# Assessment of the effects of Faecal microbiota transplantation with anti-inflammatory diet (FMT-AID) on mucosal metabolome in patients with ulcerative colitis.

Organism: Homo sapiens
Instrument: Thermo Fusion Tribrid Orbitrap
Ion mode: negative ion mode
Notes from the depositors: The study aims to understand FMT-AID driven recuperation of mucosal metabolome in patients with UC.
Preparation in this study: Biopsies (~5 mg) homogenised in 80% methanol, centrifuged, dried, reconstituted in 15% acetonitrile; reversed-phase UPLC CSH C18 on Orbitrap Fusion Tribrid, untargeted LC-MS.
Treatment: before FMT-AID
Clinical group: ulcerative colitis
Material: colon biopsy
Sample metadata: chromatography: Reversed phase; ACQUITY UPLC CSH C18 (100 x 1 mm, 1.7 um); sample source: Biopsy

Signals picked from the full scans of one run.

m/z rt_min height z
160.0403 5.82 2.3e4 -
263.9926 5.82 1.4e4 -
301.9655 5.82 1.3e4 -
257.9756 5.82 1.3e4 -
584.3782 5.82 1.0e4 -
174.9515 5.82 9.4e3 -
369.9529 5.82 8.8e3 -
305.0182 5.82 7.9e3 -
652.0817 5.82 5.9e3 -
164.9272 5.85 4.9e4 -
124.0403 5.85 2.3e4 -
477.5659 5.85 1.4e4 -
101.0065 5.85 1.4e4 -
410.0472 5.85 9.5e3 -
112.0039 5.85 7.2e3 -
185.9762 5.85 6.2e3 -
403.2200 5.88 4.2e4 -
624.2640 5.88 1.2e4 -
223.0460 5.88 9.4e3 -
232.9352 5.88 5.9e3 -
650.0523 5.88 5.3e3 -
681.2856 5.91 5.3e4 1
146.9232 5.91 3.4e4 -
357.2145 5.91 2.8e4 -
749.3481 5.91 1.2e4 -
437.8486 5.91 1.1e4 -
150.9828 5.91 1.1e4 -
240.9030 5.91 7.8e3 -
155.0713 5.91 7.7e3 -
315.0853 5.91 7.2e3 -
184.9857 5.91 5.5e3 -
410.1571 5.94 8.5e4 1
515.2837 5.94 6.4e4 1
648.3002 5.94 1.6e4 -
484.2028 5.94 8.4e3 -
470.2623 5.97 2.4e4 -
576.2429 5.97 1.0e4 -
182.0458 6.00 7.2e4 -
281.1120 6.00 2.9e4 -
250.0334 6.00 2.9e4 -
402.1786 6.00 2.8e4 -
189.0768 6.00 1.3e4 -
208.9346 6.00 8.8e3 -
175.0975 6.00 8.3e3 -
127.0399 6.03 1.7e4 -
265.8511 6.03 7.2e3 -
198.0408 6.03 7.2e3 -
216.0878 6.03 6.2e3 -
103.9201 6.03 6.1e3 -
115.0035 6.03 6.1e3 -
246.0080 6.03 5.9e3 -
356.8308 6.03 5.2e3 -
735.3328 6.06 1.6e4 -
268.8686 6.06 1.0e4 -
570.2716 6.06 9.2e3 -
310.9370 6.06 8.7e3 -
324.5294 6.06 7.4e3 -
327.8594 6.09 8.9e3 -
582.8811 6.09 8.9e3 -
138.9874 6.09 6.4e3 -
327.9213 6.09 5.3e3 -
90.9936 6.12 3.5e4 -
325.8623 6.12 2.2e4 -
605.3155 6.12 1.7e4 -
529.2630 6.12 1.5e4 -
421.1732 6.12 1.4e4 -
112.0515 6.12 6.2e3 -
139.0399 6.15 1.3e4 -
443.1927 6.15 8.7e3 -
324.8823 6.15 7.2e3 -
458.8616 6.15 6.5e3 -
162.0196 6.15 5.1e3 -
146.9232 6.18 3.8e4 -
336.0429 6.18 3.6e4 -
220.0650 6.18 2.4e4 -
132.8677 6.18 1.5e4 -
286.9085 6.18 7.4e3 -
102.9486 6.18 7.2e3 -
136.8916 6.18 6.6e3 -
91.0989 6.18 6.3e3 -
191.9463 6.20 2.9e4 -
178.9490 6.20 2.9e4 -
190.8884 6.20 7.8e3 -
426.5611 6.20 7.5e3 -
254.9171 6.20 7.4e3 -
91.0119 6.23 4.0e4 -
440.8891 6.23 2.8e4 -
411.1272 6.23 1.5e4 -
259.9339 6.23 1.3e4 -
500.3093 6.23 1.1e4 -
284.9913 6.23 9.3e3 -
337.8884 6.23 6.4e3 -
178.0509 6.26 1.9e4 -
369.2146 6.26 1.3e4 -
489.5714 6.26 1.2e4 -
130.9288 6.26 8.1e3 -
439.8885 6.26 7.2e3 -
234.9118 6.26 6.9e3 -
163.8973 6.26 6.8e3 -
139.0148 6.26 6.8e3 -
219.9313 6.26 6.7e3 -
146.0458 6.26 6.3e3 -
249.9640 6.26 6.0e3 -
174.9604 6.29 9.1e3 -
275.0176 6.29 8.4e3 -
349.9068 6.29 7.1e3 -
138.9800 6.29 6.9e3 -
203.0866 6.29 6.5e3 -
304.9141 6.32 5.8e4 -
315.0965 6.32 1.4e4 -
299.9498 6.32 1.1e4 -
244.9479 6.32 7.0e3 -
565.0480 6.32 6.9e3 -
178.9777 6.35 7.1e4 -
237.9793 6.35 4.3e4 -
145.0505 6.35 3.2e4 -
252.0879 6.35 2.4e4 -
203.0925 6.35 2.0e4 -
219.9516 6.35 1.5e4 -
497.2733 6.35 1.3e4 -
673.0934 6.35 1.1e4 -
381.2144 6.35 1.1e4 -
305.9668 6.35 9.3e3 -
292.4624 6.35 8.0e3 -
543.3262 6.35 6.9e3 -
196.0615 6.35 6.7e3 -
206.9727 6.38 4.6e4 -
112.9989 6.38 2.1e4 -
544.2739 6.38 1.3e4 -
424.1221 6.38 1.2e4 -
263.1039 6.41 1.4e4 -
580.2562 6.41 1.1e4 -
433.8718 6.41 7.0e3 -
100.0038 6.41 6.4e3 -
229.1447 6.41 6.0e3 -
155.0461 6.41 5.8e3 -
90.9940 6.44 4.9e4 -
287.1073 6.44 1.6e4 -
286.9699 6.44 1.3e4 -
174.9605 6.44 1.1e4 -
190.0509 6.44 9.1e3 -
311.9345 6.44 8.0e3 -
116.9144 6.44 7.9e3 -
627.1226 6.44 7.3e3 -
170.0822 6.44 7.3e3 -
601.2956 6.47 4.2e4 -
175.0612 6.47 7.6e3 -
246.0079 6.47 7.3e3 -
147.0450 6.47 6.9e3 -
420.2506 6.47 6.8e3 -
607.0780 6.47 6.8e3 -
174.9305 6.47 6.7e3 -
100.9258 6.47 6.5e3 -
588.2428 6.50 2.0e4 -
114.9897 6.50 1.4e4 -
446.0721 6.50 8.7e3 -
200.9863 6.50 7.5e3 -
251.0675 6.50 6.7e3 -
198.0408 6.50 6.5e3 -
327.9213 6.50 6.5e3 -
156.8948 6.50 6.2e3 -
138.0276 6.50 6.2e3 -
146.9232 6.53 3.5e4 -
872.4861 6.53 1.9e4 -
215.9218 6.53 1.8e4 -
239.0563 6.53 1.6e4 -
208.0544 6.53 1.5e4 -
173.5397 6.53 1.0e4 -
271.9294 6.53 1.0e4 -
169.0506 6.53 8.6e3 -
88.9879 6.53 7.4e3 -
161.9355 6.53 6.5e3 -
205.0871 6.53 6.1e3 -
293.1244 6.56 2.9e4 -
112.9991 6.56 2.0e4 -
241.0654 6.56 1.9e4 -
330.2036 6.56 1.2e4 -
137.0355 6.56 8.7e3 -
90.7729 6.56 7.0e3 -
179.0713 6.56 5.3e3 -
227.0133 6.59 4.4e4 -
616.3317 6.59 3.8e4 1
421.0132 6.59 2.5e4 -
438.0033 6.59 2.2e4 -
898.5020 6.59 1.2e4 -
201.0769 6.59 1.1e4 -
368.0673 6.59 9.3e3 -
256.9553 6.62 5.2e4 -
758.8695 6.62 5.0e4 2
229.8743 6.62 1.9e4 -
222.9501 6.62 1.2e4 -
410.9844 6.62 9.8e3 -
242.0672 6.62 7.7e3 -
197.9632 6.62 6.8e3 -
210.0408 6.65 3.3e4 -
300.1930 6.65 1.4e4 -
312.1567 6.65 1.3e4 -
84.9905 6.65 6.5e3 -
337.8883 6.65 6.2e3 -
230.0129 6.68 7.7e4 -
